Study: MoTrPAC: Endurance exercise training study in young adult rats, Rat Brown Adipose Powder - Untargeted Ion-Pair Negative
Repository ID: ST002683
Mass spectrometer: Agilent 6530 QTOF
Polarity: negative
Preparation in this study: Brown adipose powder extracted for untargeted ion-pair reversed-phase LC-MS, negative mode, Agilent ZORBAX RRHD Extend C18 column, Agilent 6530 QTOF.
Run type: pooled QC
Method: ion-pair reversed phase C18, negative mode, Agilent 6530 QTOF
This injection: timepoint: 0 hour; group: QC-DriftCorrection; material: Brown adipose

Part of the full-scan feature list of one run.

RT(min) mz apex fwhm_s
13.59 728.040 2.8e3 34
13.59 704.045 2.5e3 41
13.59 826.034 2.3e3 14
13.61 683.031 4.5e3 22
13.61 741.042 4.2e3 55
13.61 709.038 3.7e3 59
13.61 713.034 3.6e3 38
13.61 759.041 3.4e3 34
13.61 605.013 3.3e3 7
13.61 653.029 2.9e3 9
13.61 688.031 2.8e3 13
13.61 724.045 2.5e3 41
13.61 716.047 2.3e3 45
13.61 658.047 2.2e3 10
13.61 722.052 2.1e3 14
13.62 449.148 4.9e3 6
13.62 701.035 4.3e3 38
13.62 157.123 3.6e3 4
13.62 707.039 3.3e3 56
13.62 617.018 3.2e3 16
13.62 789.050 3.0e3 37
13.62 664.354 2.8e3 6
13.62 646.034 2.7e3 40
13.62 740.053 2.7e3 8
13.62 736.050 2.2e3 47
13.62 911.001 2.1e3 18
13.62 523.015 2.1e3 8
13.64 231.943 5.8e3 79
13.64 445.200 5.2e3 5
13.64 597.015 3.6e3 15
13.64 675.029 3.3e3 14
13.64 473.268 3.2e3 8
13.64 660.040 2.5e3 49
13.64 720.051 2.5e3 19
13.64 680.043 2.3e3 21
13.64 834.053 2.3e3 35
13.66 766.048 3.0e3 31
13.66 609.023 3.0e3 8
13.66 706.040 2.8e3 12
13.66 551.013 2.7e3 10
13.66 722.044 2.6e3 39
13.66 788.055 2.2e3 41
13.66 515.014 2.1e3 6
13.66 698.029 2.1e3 10
13.67 721.035 2.7e3 17
13.67 610.028 2.6e3 10
13.67 714.038 2.3e3 15
13.67 807.044 2.2e3 6
13.67 634.028 2.2e3 19
13.67 644.030 2.1e3 18
13.67 525.012 2.1e3 14
13.69 996.741 8.3e3 58
13.69 362.159 8.0e3 5
13.69 359.184 4.1e3 4
13.69 601.020 3.5e3 11
13.69 699.025 2.9e3 7
13.69 749.052 2.6e3 6
13.69 717.043 2.4e3 7
13.69 774.048 2.3e3 32
13.69 684.030 2.1e3 10
13.71 911.763 1.0e4 62
13.71 1081.718 8.3e3 44
13.71 1166.695 6.2e3 16
13.71 868.063 4.7e3 49
13.71 715.033 4.0e3 14
13.71 753.038 2.7e3 11
13.71 710.043 2.7e3 40
13.71 734.046 2.5e3 32
13.71 821.042 2.3e3 8
13.71 341.179 2.2e3 6
13.71 718.057 2.1e3 6
13.71 746.051 2.1e3 17
13.72 391.285 2.9e3 7
13.72 706.048 2.7e3 6
13.72 500.250 2.7e3 5
13.72 743.037 2.6e3 14
13.72 705.028 2.5e3 18
13.72 783.057 2.5e3 15
13.72 756.043 2.2e3 20
13.72 760.047 2.1e3 42
13.74 623.009 2.4e3 12
13.74 670.032 2.3e3 13
13.76 537.342 8.8e3 5
13.76 689.030 2.6e3 15
13.76 712.037 2.1e3 11
13.76 769.042 2.1e3 11
13.77 838.541 8.8e3 5
13.77 796.494 5.5e3 5
13.77 782.479 4.3e3 5
13.77 621.361 4.3e3 5
13.77 515.313 4.3e3 5
13.77 141.017 4.2e3 7
13.77 615.013 2.6e3 10
13.79 255.160 5.4e3 9
13.79 525.342 5.0e3 5
13.79 445.303 2.5e3 8
13.79 605.010 2.5e3 4
13.79 316.151 2.4e3 12
13.79 580.392 2.4e3 10
13.81 953.041 4.3e3 26
13.81 323.186 3.2e3 5
13.81 673.024 2.2e3 12
13.81 717.024 2.1e3 9
13.82 964.268 3.9e3 6
13.84 498.289 9.2e3 5
13.86 496.303 5.8e3 6
13.86 988.266 3.6e3 6
13.86 613.013 2.1e3 6
13.87 1081.717 6.7e3 8
13.87 471.264 3.5e3 20
13.87 1055.047 2.3e3 7
13.89 1166.694 5.9e3 7
13.89 473.219 3.6e3 9
13.89 391.288 2.4e3 27
13.89 1113.050 2.2e3 8
13.89 1157.059 2.1e3 10
13.91 996.739 9.0e3 7
13.91 492.258 4.0e3 4
13.91 1097.048 2.3e3 4
13.91 1039.036 2.2e3 18
13.91 572.309 2.2e3 14
13.91 1181.050 2.1e3 5
13.91 1029.042 2.1e3 7
13.92 1123.003 3.6e3 25
13.96 130.939 9.7e3 49
13.96 496.291 2.3e3 11
13.97 411.233 8.7e3 5
13.97 467.269 2.7e3 11
13.97 1085.021 2.6e3 7
14.01 1111.048 2.6e3 16
14.02 132.918 3.9e3 22
14.02 984.986 3.6e3 36
14.02 982.006 2.5e3 7
14.05 1187.017 3.1e3 10
14.05 1043.004 2.9e3 14
14.05 1053.009 2.8e3 11
14.05 1121.016 2.8e3 11
14.05 997.000 2.1e3 10
14.05 918.997 2.1e3 10
14.07 1109.010 3.4e3 14
14.07 1157.018 3.3e3 11
14.07 1069.008 3.2e3 11
14.07 1163.017 3.1e3 11
14.07 484.259 3.1e3 11
14.07 1033.006 2.3e3 11
14.09 996.702 9.6e3 10
14.09 1081.677 9.2e3 11
14.09 231.934 6.8e3 40
14.09 868.025 4.6e3 31
14.09 1128.999 3.4e3 34
14.09 1117.004 3.4e3 15
14.09 1103.011 3.3e3 11
14.09 280.148 3.1e3 12
14.09 1037.005 3.0e3 10
14.09 1065.006 2.6e3 4
14.09 402.281 2.6e3 41
14.09 497.147 2.5e3 8
14.09 1007.010 2.5e3 8
14.09 990.246 2.3e3 4
14.09 1102.022 2.2e3 13
14.09 1180.027 2.1e3 11
14.10 1166.644 8.2e3 27
14.10 1135.015 3.4e3 10
14.10 1181.020 3.3e3 6
14.10 1160.998 3.3e3 24
14.10 1107.002 3.3e3 35
14.10 1167.013 3.2e3 10
14.10 1197.016 3.2e3 11
14.10 1133.008 3.2e3 8
14.10 1173.013 3.1e3 5
14.10 1020.998 2.7e3 32
14.10 1189.023 2.7e3 11
14.10 1086.018 2.6e3 4
14.10 1014.994 2.6e3 30
14.10 1172.029 2.4e3 12
14.10 991.006 2.4e3 11
14.10 1194.020 2.4e3 16
14.10 1074.025 2.1e3 7
14.10 1060.012 2.1e3 12
14.10 972.990 2.1e3 16
14.12 316.907 7.1e3 27
14.12 534.242 4.6e3 5
14.12 1137.012 3.3e3 5
14.12 1119.006 3.1e3 11
14.12 1141.015 3.0e3 13
14.12 1051.005 2.9e3 17
14.12 1016.016 2.6e3 13
14.12 1035.012 2.5e3 11
14.12 1098.016 2.1e3 13
14.14 1178.021 2.8e3 7
14.14 415.335 2.5e3 12
14.14 994.009 2.4e3 5
14.14 449.313 2.3e3 6
14.14 986.998 2.1e3 8
14.14 968.992 2.1e3 21
14.15 1166.998 3.7e3 30
14.15 1090.995 3.5e3 27
14.15 1138.996 3.3e3 28
14.15 1111.003 3.2e3 24
14.15 1028.992 3.2e3 26
